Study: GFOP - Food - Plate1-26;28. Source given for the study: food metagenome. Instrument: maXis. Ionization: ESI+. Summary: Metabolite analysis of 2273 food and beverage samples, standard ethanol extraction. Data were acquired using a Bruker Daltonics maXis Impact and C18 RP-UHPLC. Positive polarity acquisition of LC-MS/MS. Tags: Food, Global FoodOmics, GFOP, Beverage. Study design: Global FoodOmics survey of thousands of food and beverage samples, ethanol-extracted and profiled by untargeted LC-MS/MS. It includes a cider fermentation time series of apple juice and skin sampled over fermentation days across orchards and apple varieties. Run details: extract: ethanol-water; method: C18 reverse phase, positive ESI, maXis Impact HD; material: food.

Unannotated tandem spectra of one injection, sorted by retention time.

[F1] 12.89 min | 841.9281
117.0930 (4) 380.2534 (5) 409.2728 (6)
438.2928 (7) 438.7957 (4) 447.3016 (4)
467.3147 (8) 467.8174 (5) 496.3380 (7)
496.8406 (4) 505.3448 (4) 525.3591 (7)
525.8629 (4) 554.3783 (6) 554.8851 (4)
583.4038 (6) 583.9059 (4) 612.4233 (4)
679.4703 (4) 737.5145 (4) 795.5576 (4)
841.9277 (100)

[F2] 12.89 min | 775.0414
117.0938 (37) 397.2381 (34) 409.2760 (39)
438.2925 (64) 467.3155 (60) 467.8142 (43)
496.3400 (61) 496.8355 (36) 525.3595 (30)
554.3795 (58) 554.8782 (53) 583.4000 (55)
583.9055 (35) 612.4166 (38) 641.4474 (39)
658.4294 (32) 713.4427 (32) 743.5167 (35)
754.2695 (100) 754.5165 (80) 754.7691 (74)
772.5341 (31)

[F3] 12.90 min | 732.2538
117.0925 (5) 388.2521 (6) 417.2705 (4)
424.2787 (5) 446.2939 (5) 467.3091 (4)
526.3538 (5) 649.9390 (4) 695.4777 (5)
695.7301 (9) 695.9822 (9) 696.2284 (6)
696.4869 (5) 717.4958 (6) 717.7386 (7)
728.4972 (9) 728.7543 (19) 728.8857 (4)
728.9985 (24) 729.2499 (14) 729.5042 (9)
732.2552 (100)

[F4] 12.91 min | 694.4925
380.2505 (52) 381.2451 (47) 389.2550 (44)
409.2717 (100) 410.2631 (65) 438.2972 (97)
438.7994 (53) 439.2865 (77) 467.3141 (65)
468.3107 (69) 496.3382 (82) 497.3292 (69)
525.3626 (76) 525.8580 (54) 554.3801 (47)
555.3692 (60) 583.3994 (67) 584.8925 (44)
612.4245 (46) 612.9311 (46) 642.4418 (43)
671.4612 (45)

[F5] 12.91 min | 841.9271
117.0925 (3) 175.1343 (4) 186.1262 (4)
380.2491 (3) 409.2730 (6) 438.2928 (7)
438.7961 (4) 467.3153 (7) 467.8162 (4)
496.3373 (8) 496.8380 (4) 525.3582 (6)
554.3791 (6) 554.8821 (4) 583.3994 (4)
612.4246 (3) 612.9251 (3) 641.4446 (3)
670.4669 (3) 737.5146 (4) 795.5562 (3)
841.9272 (100)

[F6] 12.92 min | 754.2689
117.0910 (3) 157.1228 (3) 175.1348 (3)
409.2718 (5) 438.2960 (3) 440.2742 (3)
456.2936 (3) 460.3018 (3) 467.3182 (4)
489.3260 (3) 496.3302 (4) 525.3552 (3)
525.8656 (4) 533.3521 (2) 554.3764 (4)
583.4015 (4) 612.4275 (3) 672.4515 (3)
701.4627 (3) 701.9699 (3) 737.5092 (3)
754.2665 (100)

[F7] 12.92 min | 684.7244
117.0914 (3) 389.2540 (3) 409.2718 (4)
421.2777 (3) 438.2936 (4) 447.2953 (3)
467.3141 (4) 467.8167 (3) 475.3115 (4)
496.3391 (6) 525.3610 (3) 525.8600 (3)
533.3618 (3) 554.3802 (3) 612.4263 (3)
620.4238 (3) 678.4534 (3) 679.4637 (3)
681.2580 (4) 681.4617 (3) 681.6637 (3)
684.7241 (100)

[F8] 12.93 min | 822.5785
99.0816 (3) 117.0921 (5) 351.2288 (3)
380.2543 (4) 389.2578 (4) 409.2730 (3)
438.2941 (7) 438.7945 (5) 467.3194 (6)
467.8168 (3) 496.3359 (7) 505.3393 (3)
525.3527 (6) 525.8579 (3) 554.3805 (5)
737.5142 (4) 787.5326 (4) 795.5605 (4)
801.7999 (7) 802.0500 (8) 802.2980 (6)
822.5792 (100)

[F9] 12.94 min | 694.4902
380.2501 (55) 409.2703 (100) 438.2895 (75)
439.2863 (71) 447.2995 (55) 467.3147 (64)
468.3117 (64) 496.3385 (62) 496.8376 (56)
497.3302 (83) 525.3536 (91) 526.3452 (55)
554.3758 (60) 554.8775 (59) 555.3729 (82)
583.4020 (61) 583.9027 (51) 584.3942 (69)
613.4166 (69) 613.9149 (56) 642.4375 (76)
679.4704 (53)

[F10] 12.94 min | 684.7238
117.0935 (3) 380.2495 (3) 388.2448 (3)
409.2767 (4) 438.2934 (4) 446.2885 (5)
460.3085 (3) 467.3162 (4) 467.8152 (3)
475.8152 (3) 496.3348 (5) 525.3556 (4)
525.8590 (3) 533.3531 (4) 562.3751 (3)
583.3989 (3) 591.4034 (3) 612.4214 (3)
620.4188 (3) 681.4613 (3) 681.6613 (3)
684.7231 (100)

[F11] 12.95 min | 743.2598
117.0934 (5) 175.1330 (3) 233.1767 (3)
380.2498 (3) 409.2685 (4) 438.2932 (4)
438.7941 (3) 453.2985 (3) 467.3149 (4)
489.3248 (3) 496.3364 (4) 496.8404 (2)
497.3298 (3) 505.3388 (3) 511.3406 (3)
525.3555 (2) 562.3750 (3) 583.4043 (3)
598.4070 (3) 612.4196 (3) 737.5176 (3)
743.2603 (100)

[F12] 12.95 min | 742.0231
117.0918 (100) 157.1246 (59) 175.1336 (66)
186.1270 (51) 409.2728 (76) 409.7721 (62)
438.2943 (81) 447.2965 (91) 496.3413 (67)
505.3358 (62) 525.3525 (55) 554.3754 (63)
554.8826 (51) 569.3834 (59) 583.4041 (77)
592.3896 (52) 621.4195 (61) 627.4260 (52)
706.4804 (52) 706.7342 (74) 737.5108 (79)
739.5141 (54)
